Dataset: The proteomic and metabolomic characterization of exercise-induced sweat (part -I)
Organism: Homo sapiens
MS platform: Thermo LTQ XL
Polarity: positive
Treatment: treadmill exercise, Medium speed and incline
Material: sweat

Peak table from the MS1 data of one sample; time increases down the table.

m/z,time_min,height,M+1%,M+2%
86.096,6.08,1.3e5,-,-
115.086,6.15,1.2e5,-,-
217.104,6.17,1.1e5,-,-
73.076,6.19,1.0e5,-,-
106.049,6.20,1.2e5,-,-
124.086,6.27,1.3e5,-,-
217.105,6.28,1.2e5,-,-
115.086,6.29,1.4e5,-,-
212.148,6.31,9.7e4,-,-
147.076,6.34,1.1e5,-,-
212.148,6.35,1.2e5,-,-
83.060,6.35,1.1e5,-,-
217.104,6.40,1.4e5,-,-
212.149,6.47,9.8e4,-,-
115.086,6.49,1.1e5,-,-
84.081,6.56,1.1e5,-,-
83.060,6.66,1.1e5,-,-
212.148,6.67,1.3e5,-,-
124.087,6.78,1.4e5,-,-
76.039,6.79,1.3e5,-,-
240.180,6.96,1.3e5,-,-
84.081,6.96,1.2e5,-,-
212.148,6.97,1.4e5,-,-
139.118,6.97,1.4e5,-,-
212.149,7.01,9.1e4,-,-
76.039,7.04,1.1e5,-,-
73.076,7.05,1.1e5,-,-
76.039,7.07,1.2e5,-,-
83.060,7.14,1.2e5,-,-
124.086,7.23,1.2e5,-,-
217.104,7.30,1.4e5,-,-
73.076,7.33,1.1e5,-,-
217.105,7.51,1.3e5,-,-
70.065,7.51,1.2e5,-,-
76.039,7.56,1.3e5,-,-
186.894,7.56,1.3e5,-,-
70.065,7.62,9.6e4,-,-
73.076,7.69,1.4e5,-,-
240.181,7.70,1.4e5,-,-
76.039,7.72,1.0e5,-,-
